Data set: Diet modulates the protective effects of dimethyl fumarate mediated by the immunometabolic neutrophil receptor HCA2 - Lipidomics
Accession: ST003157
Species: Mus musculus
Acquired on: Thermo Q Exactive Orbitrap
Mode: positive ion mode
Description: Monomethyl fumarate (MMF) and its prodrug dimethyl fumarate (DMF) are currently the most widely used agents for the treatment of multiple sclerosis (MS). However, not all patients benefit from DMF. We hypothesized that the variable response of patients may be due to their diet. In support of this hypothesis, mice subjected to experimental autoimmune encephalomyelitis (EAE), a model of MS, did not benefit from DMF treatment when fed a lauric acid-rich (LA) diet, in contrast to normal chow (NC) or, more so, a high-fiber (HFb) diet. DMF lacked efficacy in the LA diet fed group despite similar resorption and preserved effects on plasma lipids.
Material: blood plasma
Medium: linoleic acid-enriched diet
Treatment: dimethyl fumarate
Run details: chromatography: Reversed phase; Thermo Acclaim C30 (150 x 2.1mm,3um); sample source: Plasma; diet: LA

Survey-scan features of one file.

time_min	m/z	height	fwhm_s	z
1.94	318.238	3.8e5	15	1
1.94	415.202	3.5e5	8	-
1.94	812.523	2.9e5	21	-
1.94	488.271	2.1e5	10	-
1.94	381.258	2.0e5	11	-
1.94	414.318	1.8e5	12	-
1.98	413.284	2.8e5	11	-
2.01	439.274	2.2e6	10	-
2.04	343.260	3.8e5	10	1
2.09	478.318	5.1e5	14	1
2.13	560.331	8.1e5	23	-
2.13	588.302	5.8e5	12	1
2.13	536.331	5.6e5	18	-
2.13	305.245	5.5e5	11	-
2.13	871.023	1.8e5	10	-
2.16	925.827	5.4e5	11	-
2.16	891.547	3.0e5	10	-
2.16	914.317	2.9e5	6	-
2.16	665.431	2.4e5	4	3
2.16	744.967	2.3e5	10	-
2.16	711.446	2.1e5	8	-
2.18	542.321	1.2e7	11	-
2.18	372.308	5.2e6	11	1
2.18	564.302	1.9e6	12	1
2.18	394.329	1.7e6	12	1
2.18	505.229	7.2e5	11	-
2.18	580.276	7.0e5	8	-
2.18	514.288	7.0e5	12	-
2.18	544.327	6.7e5	9	-
2.18	396.308	2.6e5	12	-
2.18	529.229	2.0e5	7	-
2.22	722.453	4.0e5	13	-
2.22	524.310	3.1e5	9	-
2.22	933.913	2.7e5	6	-
2.22	860.870	2.4e5	8	-
2.26	540.303	6.5e6	15	1
2.26	492.307	1.9e6	12	1
2.26	556.276	1.9e6	12	1
2.26	739.492	1.7e6	15	1
2.26	972.596	3.7e5	11	-
2.29	957.586	9.6e6	15	1
2.29	935.604	8.5e6	9	1
2.29	450.295	7.3e6	12	1
2.29	506.261	7.1e6	12	1
2.29	431.214	6.3e6	9	1
2.29	1007.599	3.9e6	9	-
2.29	481.229	2.6e6	12	1
2.29	835.288	1.0e6	9	-
2.29	914.821	7.9e5	9	-
2.29	913.811	5.8e5	12	-
2.29	347.014	4.4e5	9	-
2.33	1057.616	3.6e6	10	-
2.33	471.264	2.4e6	9	-
2.33	603.289	2.4e6	12	-
2.33	398.324	2.3e6	10	-
2.33	621.299	1.3e6	9	-
2.33	870.547	1.3e6	7	-
2.33	500.310	1.2e6	9	-
2.33	643.282	7.8e5	9	-
2.33	361.271	6.8e5	12	-
2.33	947.084	5.4e5	12	-
2.38	983.601	7.9e6	10	1
2.38	1011.634	7.8e6	11	1
2.38	961.620	7.5e6	13	1
2.38	1033.616	4.6e6	8	1
2.38	531.245	3.2e6	11	-
2.43	1035.633	1.1e7	14	1
2.43	1059.632	9.4e6	12	-
2.43	1009.616	7.0e6	8	1
2.43	476.311	6.8e6	14	-
2.43	606.292	5.2e6	11	-
2.43	457.229	5.1e6	12	-
2.43	532.276	3.3e6	11	1
2.43	550.327	3.1e6	14	-
2.47	512.332	8.5e6	11	1
2.47	582.292	3.8e6	11	-
2.47	526.290	2.5e6	15	-
2.53	507.245	4.6e6	15	-
2.57	1604.977	6.1e6	10	1
2.63	502.289	1.1e7	13	-
2.63	1582.988	6.9e6	15	-
2.63	913.568	2.5e6	31	-
2.66	903.561	1.8e6	28	-
2.70	1580.978	7.4e6	15	-
2.70	1333.308	4.6e6	12	1
2.70	1051.659	2.4e6	27	-
2.74	974.600	8.5e6	10	-
2.74	478.290	6.8e6	10	-
2.74	532.336	4.1e6	16	-
2.74	1077.622	3.7e6	20	1
2.74	898.893	3.5e6	24	-
2.78	483.245	9.8e6	13	1
2.78	558.292	7.4e6	16	-
2.78	399.207	5.0e6	8	-
2.78	712.201	3.5e6	27	-
2.78	1027.665	3.4e6	11	-
2.80	778.239	2.7e6	12	2
2.80	768.237	1.5e6	15	-
2.83	1037.647	1.1e7	10	1
2.83	789.245	3.1e6	12	-
2.88	1113.677	8.6e6	15	1
2.88	928.580	5.5e6	18	3
2.88	756.226	3.9e6	17	-
2.88	701.194	3.7e6	20	-
2.88	712.451	3.4e6	26	-
2.88	1075.665	3.2e6	12	-
2.88	688.444	2.5e6	10	-
2.88	733.963	2.4e6	8	2
2.88	744.969	2.2e6	23	2
2.88	674.436	2.1e6	14	-
2.88	788.994	2.1e6	10	-
2.88	701.445	2.0e6	12	-
2.88	679.432	1.5e6	15	-
2.91	528.341	9.4e6	15	-
2.91	400.339	6.9e6	13	-
2.91	734.213	4.5e6	18	2
2.91	777.988	3.7e6	18	-
2.91	789.497	3.5e6	8	-
2.91	766.982	3.5e6	15	2
2.91	959.943	3.4e6	13	-
2.91	957.930	3.1e6	17	3
2.91	800.503	3.0e6	14	-
2.91	800.252	2.9e6	14	-
2.91	745.722	2.5e6	12	-
2.91	973.947	1.6e6	10	3
2.91	890.890	1.5e6	10	-
2.91	978.606	1.3e6	12	-
2.91	703.118	1.0e6	10	-
2.97	943.255	5.8e6	15	3
2.97	930.256	5.4e6	17	-
2.97	534.292	4.6e6	18	-
2.97	885.895	4.0e6	25	-
2.97	972.605	3.4e6	25	3
2.97	987.616	3.2e6	18	-
2.97	913.583	3.1e6	15	-
2.97	723.458	2.6e6	13	2
2.97	987.950	2.6e6	15	-
2.97	797.169	2.3e6	15	3
2.97	936.599	2.0e6	13	-
2.97	849.529	2.0e6	13	3
3.03	913.905	9.1e6	17	3
3.03	899.229	7.7e6	22	3
3.03	869.879	7.3e6	25	1
3.03	855.872	7.3e6	26	3
3.03	884.554	6.9e6	29	3
3.03	855.203	6.6e6	35	-
3.03	811.512	6.3e6	33	-
3.03	459.245	5.2e6	22	-
3.03	959.271	3.2e6	19	-
3.03	723.207	2.7e6	32	-
3.03	734.967	2.1e6	19	-
3.08	870.548	8.1e6	24	1
3.08	426.355	7.6e6	11	-
3.08	812.180	2.4e6	26	-
3.13	826.187	9.5e6	20	-
3.13	840.528	7.8e6	30	3
3.13	1534.991	7.7e6	10	-
3.13	885.558	5.8e6	22	-
3.13	1029.622	4.8e6	15	-
3.13	886.230	4.7e6	19	-
3.13	1537.004	4.3e6	10	-
3.13	313.271	2.8e6	14	-
3.16	855.538	9.6e6	29	-
3.16	826.522	5.3e6	31	-
3.16	796.502	3.9e6	35	3
3.16	1287.326	2.6e6	17	-
3.20	870.213	1.2e7	24	-
3.20	572.367	9.3e6	11	1
3.24	528.390	9.6e6	12	-
3.24	454.290	9.4e6	14	-
3.24	825.852	7.0e6	28	-
3.24	1561.005	6.6e6	16	-
3.24	811.177	5.1e6	29	-
3.24	781.827	3.9e6	24	3
3.24	339.286	2.7e6	12	-
3.26	511.384	5.1e6	11	-
3.31	522.394	8.6e6	12	-
3.35	1588.026	8.7e6	10	1
3.35	937.607	8.5e6	23	-
3.35	1326.855	6.5e6	8	-
3.35	1072.723	5.8e6	12	1
3.35	748.151	4.9e6	8	-
3.35	1327.357	4.5e6	10	-
3.35	719.468	2.8e6	11	-
3.38	718.465	9.5e6	14	3
3.38	480.305	8.4e6	11	-
3.38	487.349	5.5e6	8	-
3.38	1024.656	4.9e6	14	2
3.38	1081.650	4.4e6	12	1
3.38	733.476	4.3e6	14	3
3.38	902.084	3.5e6	9	-
3.38	762.825	3.2e6	11	-
3.38	1031.696	2.8e6	9	-
3.38	1047.169	2.5e6	17	-
3.38	1089.681	2.2e6	9	1
3.38	636.418	1.3e6	16	-
3.40	540.362	1.2e7	11	1
3.40	689.115	1.2e7	14	3
3.40	703.790	1.1e7	16	3
3.40	958.616	9.9e6	16	2
